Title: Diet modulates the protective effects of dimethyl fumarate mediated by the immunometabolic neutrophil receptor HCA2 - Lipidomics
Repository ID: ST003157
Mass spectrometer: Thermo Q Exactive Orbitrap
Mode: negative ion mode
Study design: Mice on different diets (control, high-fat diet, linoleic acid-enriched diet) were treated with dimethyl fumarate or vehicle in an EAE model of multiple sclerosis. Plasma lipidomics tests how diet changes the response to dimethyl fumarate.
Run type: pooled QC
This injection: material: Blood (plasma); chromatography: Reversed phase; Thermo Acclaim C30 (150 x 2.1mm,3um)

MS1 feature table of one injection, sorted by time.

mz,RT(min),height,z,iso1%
904.8792,22.28,3.8e4,-,-
840.8755,22.28,3.7e4,-,-
851.0940,22.28,3.6e4,-,-
685.8668,22.28,3.6e4,-,-
1002.8127,22.28,3.6e4,-,-
714.8462,22.33,2.9e5,1,12
782.8339,22.33,2.5e5,1,17
864.8378,22.33,1.5e5,1,19
986.7965,22.33,1.4e5,1,19
1000.8126,22.33,1.0e5,-,-
1054.7831,22.33,9.6e4,1,28
877.8400,22.33,8.1e4,1,62
1068.7987,22.33,7.7e4,-,-
861.8570,22.33,7.6e4,-,-
905.0659,22.33,6.8e4,-,-
1122.7688,22.33,6.6e4,1,29
945.8274,22.33,6.5e4,1,87
1136.7869,22.33,5.5e4,1,27
1013.8158,22.33,5.4e4,1,75
772.8068,22.33,5.2e4,-,-
1041.0411,22.33,5.0e4,1,31
823.8697,22.33,5.0e4,-,-
848.8671,22.33,4.9e4,-,-
706.8160,22.33,4.7e4,-,-
726.8779,22.33,4.7e4,-,-
690.8836,22.33,4.6e4,-,-
730.8596,22.33,4.5e4,-,-
959.8483,22.33,4.3e4,-,-
562.8995,22.33,4.3e4,-,-
836.8901,22.33,4.2e4,1,46
714.9291,22.33,4.0e4,-,-
821.8430,22.33,3.8e4,-,-
1038.8163,22.33,3.7e4,-,-
697.8891,22.33,3.7e4,-,-
972.8664,22.33,3.6e4,-,-
594.8835,22.33,3.6e4,-,-
758.8706,22.38,7.1e4,-,-
774.8040,22.38,4.2e4,-,-
844.5870,22.42,5.2e4,-,-
311.2023,22.72,5.4e4,-,-
962.8348,23.09,3.9e4,-,-
799.8722,23.55,4.8e4,-,-
1182.9612,23.75,4.5e4,-,-
1126.8977,23.77,3.9e4,-,-
833.8648,23.94,4.7e4,-,-
672.4120,24.22,4.0e4,-,-
1164.9581,24.63,5.6e4,-,-
1183.9642,24.66,4.0e4,-,-
1066.8073,25.03,3.7e4,-,-
1192.9896,25.10,5.2e4,-,-
1222.0216,25.10,5.0e4,-,-
1154.9300,25.10,4.7e4,-,-
1278.0853,25.10,4.2e4,-,-
1249.0498,25.10,4.1e4,-,-
702.8774,25.31,3.6e4,-,-
1204.7743,25.38,4.5e4,-,-
1193.9919,25.72,4.8e4,-,-
1165.9567,25.72,4.6e4,-,-
1137.9287,25.75,5.2e4,-,-
935.8453,25.75,4.0e4,-,-
998.8224,25.75,3.7e4,-,-
1221.0185,25.77,4.9e4,-,-
901.8512,25.77,4.0e4,-,-
1210.9936,25.77,3.8e4,-,-
867.8575,25.77,3.6e4,-,-
566.9013,25.89,3.7e4,-,-
1133.8020,26.07,4.0e4,1,73
1056.7797,26.07,4.0e4,-,-
1258.7446,26.20,3.6e4,-,-
634.8890,26.20,3.6e4,-,-
1326.7318,26.27,3.8e4,-,-
1136.9256,26.41,5.3e4,-,-
1066.8084,26.52,3.9e4,-,-
1081.8033,26.72,3.9e4,-,-
1038.8155,26.72,3.5e4,-,-
1149.7903,26.78,3.8e4,-,-
1250.0529,26.80,3.9e4,-,-
1272.7602,26.82,4.0e4,-,-
666.3683,27.64,1.2e5,1,37
694.3998,27.64,8.1e4,1,30
1465.9698,27.64,6.2e4,-,-
1365.9777,27.64,4.7e4,-,-
640.3345,27.64,4.0e4,-,-
750.4624,27.64,4.0e4,-,-
551.7854,27.64,3.6e4,-,-
778.4944,27.64,3.5e4,-,-
634.8890,27.69,5.4e4,-,-
702.8768,27.69,4.6e4,-,-
566.9009,27.69,4.5e4,-,-
1190.7572,28.23,4.4e4,-,-
566.9011,28.49,4.2e4,-,-
722.4313,29.96,3.9e4,-,-
794.8636,30.37,4.9e4,-,-
687.7602,30.55,3.7e4,-,-
566.9009,30.55,3.6e4,-,-
589.8795,30.62,4.4e4,-,-
1165.9601,30.87,3.6e4,1,52
1340.7477,30.92,3.8e4,-,-
634.8890,31.35,3.7e4,-,-
847.8143,31.88,5.5e4,-,-
